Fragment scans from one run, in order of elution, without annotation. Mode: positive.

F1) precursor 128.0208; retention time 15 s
82.017	8
84.014	1
84.083	5
84.964	2
86.958	2
86.994	57
87.994	4
88.993	5
96.991	9
97.992	2
98.988	2
100.025	23
105.006	100
106.006	2
106.944	2
106.991	2
110.009	2
112.117	2
118.017	1
118.037	18
119.038	4
122.900	2
123.015	89
124.019	4
124.915	1
125.018	6
128.019	6

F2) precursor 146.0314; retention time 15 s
84.082	100
85.086	9
86.994	6
90.948	6
95.953	4
100.026	6
101.014	4
105.005	13
107.011	5
113.059	6
119.981	3
120.982	5
123.020	16
128.940	5
129.975	5
130.087	12
135.949	3
137.041	4

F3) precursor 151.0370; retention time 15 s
82.015	24
82.050	2
83.018	3
86.994	62
87.997	9
89.956	2
96.990	6
99.918	2
100.026	43
101.028	3
103.960	2
105.005	100
106.005	4
107.004	5
110.010	8
111.065	3
112.005	2
114.996	2
118.038	40
119.031	4
123.014	70
124.018	3
125.012	2
128.020	21
129.018	3
130.020	4
146.031	24
148.031	3

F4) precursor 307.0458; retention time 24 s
76.024	70
84.046	100
85.045	21
86.991	9
96.045	7
104.107	6
107.999	10
108.045	9
119.050	15
123.056	23
124.035	7
142.055	7
143.088	7
144.014	14
147.046	7
149.131	8
162.020	9
165.074	12
167.034	10
170.035	7
173.999	7
177.037	9
179.053	12
182.062	6
185.964	16
233.065	8
237.074	6
307.045	51

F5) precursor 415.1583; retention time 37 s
84.045	28
84.082	5
88.041	2
110.037	5
116.999	1
119.037	4
130.051	10
130.088	2
131.060	2
136.064	8
137.047	100
138.051	5
142.032	2
147.081	4
152.060	2
154.980	2
159.027	8
184.010	1
190.929	1
195.037	3
209.986	3
211.011	1
226.978	2
257.067	2
281.964	1
291.067	2
312.168	2
313.065	3

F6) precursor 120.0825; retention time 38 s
77.039	14
91.055	6
93.074	15
95.049	9
103.055	70
104.062	6
105.047	5
118.067	7
120.080	100

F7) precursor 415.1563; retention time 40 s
78.968	3
84.046	27
90.054	2
101.071	4
110.036	3
119.044	2
130.053	18
130.094	2
136.059	5
137.047	100
138.048	7
147.078	5
159.027	3
161.132	2
177.027	3
192.981	2
192.993	2
198.025	2
209.986	7
210.984	2
211.991	3
213.982	3
223.965	4
291.065	2
313.065	4
314.073	3
364.881	2
399.194	2

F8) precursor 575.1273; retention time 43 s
76.022	10
133.100	9
135.031	18
137.047	100
142.035	10
142.952	8
159.032	20
172.954	14
174.038	8
175.005	27
175.039	18
191.027	9
211.075	10
212.061	10
218.003	8
261.962	8
269.091	11
273.922	10
285.102	9
300.005	11
307.047	57
308.048	27
309.046	21
311.009	9
313.973	10
315.977	18
348.065	11
355.007	12

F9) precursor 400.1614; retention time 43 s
84.083	2
84.962	4
86.104	2
90.056	43
95.090	2
97.022	2
110.034	4
114.067	4
115.053	5
120.082	2
122.073	2
127.036	5
132.055	2
132.079	100
133.085	2
136.066	7
137.047	42
138.049	2
184.075	2
208.977	3
211.019	8
214.054	2
218.974	2
221.984	3
226.941	5
229.020	4
239.008	3
244.957	4

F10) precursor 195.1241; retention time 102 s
84.961	28
105.048	12
107.049	46
109.960	10
113.886	4
116.985	10
121.031	18
135.045	100
149.110	12
167.045	12
170.920	21
175.989	16
188.922	11

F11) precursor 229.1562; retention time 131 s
81.074	10
83.088	22
90.951	29
100.970	9
108.959	50
110.073	27
114.047	13
115.976	13
118.942	28
118.971	22
124.971	15
125.963	13
126.023	13
128.947	4
135.946	13
136.957	33
142.087	100
146.928	10
153.955	14
154.943	18
154.967	26
159.969	10
181.948	21
182.956	18
191.020	10
207.973	9
217.009	9
229.153	70

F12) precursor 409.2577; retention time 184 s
79.056	20
81.033	14
81.071	32
83.087	30
84.083	19
85.032	20
86.095	15
91.053	22
93.036	14
107.086	14
120.088	19
127.970	22
129.072	21
130.093	14
131.086	18
132.958	19
135.041	17
144.098	16
187.078	15
209.195	14
211.083	21
254.047	19
254.181	15
283.146	13
318.049	14
365.245	13
383.852	14
409.258	100

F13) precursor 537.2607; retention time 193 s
80.051	7
81.034	2
81.054	2
85.030	2
86.099	5
91.056	7
96.045	3
104.060	2
104.108	2
107.086	17
111.047	4
119.087	58
120.089	6
123.057	100
124.059	5
125.001	4
129.054	2
131.950	1
133.067	3
133.955	1
135.082	11
136.086	3
143.014	3
160.989	1
184.074	10
186.082	2
281.139	1
415.216	3

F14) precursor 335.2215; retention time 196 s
79.057	23
82.063	10
91.055	22
95.090	15
116.020	10
119.053	13
126.130	11
127.005	13
136.933	11
145.105	9
147.083	11
148.075	16
157.099	14
158.907	10
164.150	12
168.947	10
180.995	9
186.017	12
187.112	10
194.927	18
197.029	9
205.163	11
205.196	11
220.170	9
221.131	12
304.957	13
319.037	9
335.220	100

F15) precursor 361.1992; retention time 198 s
79.052	25
81.070	28
91.054	13
93.069	12
95.011	13
117.073	15
119.090	24
120.974	16
123.062	14
129.072	43
131.979	17
137.010	16
139.114	16
147.082	17
155.025	14
159.986	12
167.010	16
172.075	17
173.060	17
181.101	19
195.074	14
199.074	13
220.880	14
222.043	19
237.105	41
261.042	13
281.203	13
361.197	100

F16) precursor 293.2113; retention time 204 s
79.058	17
81.034	23
86.098	16
91.056	18
93.072	18
95.088	21
104.108	17
107.051	25
108.058	14
113.102	11
114.972	9
121.066	15
121.101	15
123.082	8
125.006	9
133.007	11
164.115	8
177.125	17
184.073	11
187.936	8
188.877	8
190.964	10
191.148	9
226.946	15
231.947	11
232.951	16
237.146	12
293.214	100

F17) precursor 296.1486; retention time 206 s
102.091	13
104.111	19
115.964	14
125.002	19
163.015	14
184.076	56
187.932	26
188.926	57
196.936	17
199.943	13
202.939	12
205.939	13
206.937	19
212.952	12
213.946	12
214.942	100
224.005	13
224.963	13
228.005	12
232.953	37
241.997	13
252.961	20
256.006	57
257.994	16
258.021	20
259.010	25
274.016	20
284.031	15

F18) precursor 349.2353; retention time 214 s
81.069	14
82.075	13
84.043	13
86.099	12
95.051	12
95.084	11
100.974	12
107.049	15
107.086	12
119.066	26
128.068	15
135.119	11
136.063	37
137.069	12
159.084	13
163.014	12
184.077	12
190.016	25
203.867	13
210.039	14
210.947	13
222.016	12
241.192	15
248.208	15
265.087	11
315.046	14
331.099	12
349.233	100

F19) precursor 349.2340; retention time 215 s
79.053	26
86.096	10
88.079	13
90.950	10
115.052	11
133.066	12
133.102	9
134.997	12
136.056	14
140.978	9
145.062	9
151.082	16
152.984	9
157.015	18
157.095	11
161.014	10
167.000	13
175.017	9
176.926	8
179.051	11
213.007	12
242.130	12
248.027	9
263.022	10
263.872	10
280.236	9
294.100	16
349.234	100

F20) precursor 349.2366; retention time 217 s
80.062	11
94.946	14
97.030	17
110.058	11
118.943	10
118.973	13
119.049	9
124.088	9
136.065	13
136.958	12
147.120	15
154.998	10
166.949	9
167.017	11
173.921	12
174.991	12
179.983	9
181.919	10
188.115	9
189.007	14
201.022	10
215.071	9
215.987	10
216.985	10
233.862	9
308.257	11
347.167	10
349.235	100

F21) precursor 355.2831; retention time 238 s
80.050	13
84.080	15
107.951	12
107.966	20
117.996	9
133.106	7
140.959	7
140.984	8
147.102	15
185.987	9
204.148	20
208.881	13
231.868	6
258.033	14
259.908	9
336.296	11
348.187	9
355.280	100

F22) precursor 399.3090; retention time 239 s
83.084	15
86.096	16
91.056	11
92.950	12
94.944	11
96.046	13
105.073	12
116.985	12
125.000	10
143.089	11
148.105	11
149.016	12
158.073	12
162.988	11
175.113	14
176.982	13
183.954	13
186.128	11
190.958	10
191.109	11
192.046	18
195.960	14
198.967	11
214.968	11
221.035	17
261.036	11
333.828	14
399.308	100

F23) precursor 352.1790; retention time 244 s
114.967	27
116.972	24
116.986	31
117.992	17
118.980	29
131.001	100
140.985	44
142.995	16
145.019	23
149.012	63
151.023	18
154.999	31
157.018	51
159.014	18
161.010	45
165.005	20
168.998	22
170.997	36
174.990	26
177.018	16
179.016	30
184.991	17
185.009	26
189.007	71
191.003	40
205.019	16
217.045	17
229.055	18

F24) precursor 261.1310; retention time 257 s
91.964	9
116.973	9
117.961	10
137.971	6
150.109	12
164.909	13
202.118	13
212.877	5
223.885	12
226.903	7
235.905	14
243.967	6
261.131	100

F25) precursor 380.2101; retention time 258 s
102.971	46
104.962	23
115.969	27
116.987	48
118.979	34
125.004	27
131.001	59
132.996	39
140.982	60
143.002	39
144.999	33
146.996	100
149.012	23
151.006	27
153.991	26
154.998	31
161.982	25
169.037	23
170.003	29
174.994	82
181.014	37
184.073	27
185.012	45
189.006	98
191.001	33
201.021	32
203.024	27
339.175	30

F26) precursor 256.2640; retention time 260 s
74.940	15
81.070	13
95.088	15
97.097	21
109.031	15
109.107	24
116.966	11
151.147	16
163.031	15
168.981	15
187.117	20
204.000	5
225.884	12
238.257	17
256.263	100

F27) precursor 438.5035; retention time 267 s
79.059	6
86.101	14
113.002	7
124.999	14
140.003	7
147.003	8
149.015	19
153.028	8
169.004	7
171.015	6
175.087	7
184.033	8
184.075	26
185.009	9
194.013	7
196.028	8
200.968	7
201.008	7
203.007	9
216.989	8
217.927	7
231.025	7
270.016	7
273.014	7
295.151	7
349.149	7
389.145	7
438.504	100

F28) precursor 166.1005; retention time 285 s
83.056	17
84.045	12
123.061	12
123.080	14
124.087	100
125.082	11
136.099	10
137.963	16
148.087	10

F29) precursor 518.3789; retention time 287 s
86.100	6
105.051	6
132.992	7
141.011	6
147.116	28
164.988	9
173.041	12
184.077	12
194.998	8
197.005	7
209.089	7
212.990	7
213.011	8
229.005	7
230.072	7
249.069	100
250.076	18
251.071	6
301.084	8
305.131	45
306.130	6
361.194	84
362.197	19
363.204	6
382.081	7
417.258	25
473.320	21
474.329	20

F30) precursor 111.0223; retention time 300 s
83.063	13
88.004	45
95.007	10
97.013	100
98.007	14
105.999	13
106.016	84
107.011	21
107.998	9

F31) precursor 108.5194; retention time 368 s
74.998	31
75.093	24
76.933	17
80.938	16
84.005	53
93.013	14
95.966	10
97.012	100
106.016	43
107.013	16

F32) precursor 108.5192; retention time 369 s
75.001	71
82.065	11
84.005	52
85.007	15
88.008	18
92.049	9
92.954	16
93.009	57
94.025	6
97.012	100
98.007	15
98.953	7
102.014	13
106.016	30
107.013	46

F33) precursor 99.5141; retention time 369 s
79.003	9
88.007	47
89.003	8
89.954	9
97.010	100
98.009	26

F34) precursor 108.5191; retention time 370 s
75.000	43
84.004	86
84.084	5
84.110	3
87.008	8
88.006	20
89.951	15
92.052	7
93.008	63
94.943	6
97.013	54
98.008	13
98.952	6
101.949	8
102.016	8
102.960	12
106.016	100
107.013	15

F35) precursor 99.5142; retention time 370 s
76.934	7
88.006	35
89.003	13
92.951	6
93.007	6
97.011	100
98.009	35

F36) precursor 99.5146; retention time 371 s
74.939	10
76.936	2
79.002	10
84.005	15
84.954	3
87.010	4
88.008	23
89.954	3
92.952	5
93.010	6
96.902	3
97.012	100
98.010	17

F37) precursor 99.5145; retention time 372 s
74.938	7
79.002	14
87.006	8
88.006	22
88.058	3
90.949	5
91.962	4
92.950	5
93.943	4
93.960	3
97.012	100
98.010	10

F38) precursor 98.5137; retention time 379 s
75.000	16
82.930	17
84.005	21
84.105	16
86.010	16
87.004	100
87.076	7
89.956	16
90.000	6
90.950	74
92.948	13
93.007	21
93.024	11
94.947	12
96.011	100

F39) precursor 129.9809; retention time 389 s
78.991	13
85.006	16
88.953	34
89.942	18
90.949	100
92.900	10
94.012	18
96.895	8
97.009	14
108.959	60
116.005	14
117.912	11
117.944	10
122.017	8

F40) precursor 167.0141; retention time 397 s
83.929	5
84.961	100
95.011	6
101.965	11
102.950	5
102.971	19
103.954	5
112.957	3
114.974	4
115.979	4
120.048	10
124.102	5
125.055	5
126.971	6
131.979	5
138.992	12
143.965	5
146.914	6
151.066	5

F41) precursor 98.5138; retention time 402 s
87.005	69
87.072	12
90.950	65
93.012	21
96.012	100
97.010	9

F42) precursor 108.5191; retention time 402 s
84.004	25
87.006	33
88.004	6
90.947	12
93.010	32
96.011	100
97.011	16
97.955	11
99.954	15
106.016	24
106.908	13

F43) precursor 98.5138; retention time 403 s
74.997	8
77.956	7
84.005	29
85.003	7
86.007	7
87.006	43
88.007	8
89.953	7
90.949	34
93.008	7
96.012	100
97.012	21

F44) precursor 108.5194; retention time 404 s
77.005	24
84.004	16
86.008	49
87.006	100
90.948	47
92.119	24
95.014	17
96.009	75
99.949	9

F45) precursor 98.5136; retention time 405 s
84.004	26
86.007	15
86.984	11
87.006	79
89.001	10
90.950	54
95.015	9
96.011	100
97.013	8

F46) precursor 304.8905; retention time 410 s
90.947	62
105.070	17
106.069	17
111.868	21
136.064	25
156.997	19
175.836	17
175.951	18
177.865	29
179.883	23
180.893	41
182.894	17
198.898	49
199.898	22
202.995	23
205.985	17
207.898	21
208.888	50
213.887	100
214.903	22
215.903	20
224.922	17
226.892	75
232.899	17
233.907	30
235.895	20
241.888	18
253.881	28

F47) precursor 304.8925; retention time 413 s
84.045	25
84.961	18
108.958	23
113.872	32
136.064	23
136.988	22
163.885	60
177.866	21
180.889	61
181.901	37
188.865	20
188.928	19
189.037	30
190.879	19
190.930	21
198.900	58
211.208	18
213.885	39
214.887	22
215.901	56
224.907	20
226.891	100
231.895	26
244.954	18
249.922	18
253.881	62
254.885	20
278.865	28

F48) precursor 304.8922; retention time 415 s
90.948	27
109.083	13
114.972	19
123.057	25
136.063	39
152.982	13
161.872	13
163.885	18
164.895	39
175.870	13
177.871	22
180.889	80
185.860	13
187.107	14
189.877	26
190.873	21
196.888	15
197.887	13
198.903	26
208.882	17
213.888	56
215.905	100
226.897	100
230.877	14
231.898	17
241.878	19
253.885	26
269.891	13

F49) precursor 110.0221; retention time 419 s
78.002	7
82.998	2
86.010	1
87.006	99
88.009	2
88.952	2
90.950	9
92.051	1
93.011	2
96.011	100
96.067	2
97.010	7
97.952	2
99.016	2
99.948	8
100.945	3
104.023	2
105.015	13
106.017	3
106.964	4
107.953	3

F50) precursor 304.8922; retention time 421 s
90.949	20
108.960	11
123.054	17
127.875	10
136.058	16
151.005	11
162.889	10
163.888	19
177.870	18
178.895	11
180.892	10
189.896	13
191.879	23
195.878	31
195.937	11
197.900	14
198.901	35
199.885	10
213.890	16
214.896	30
215.903	35
217.870	13
226.893	100
253.882	40
254.885	11
262.865	12
280.892	11
281.884	11

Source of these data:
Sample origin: Mus musculus
MS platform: maXis
Health: uninfected control
Material: heart tissue
Project: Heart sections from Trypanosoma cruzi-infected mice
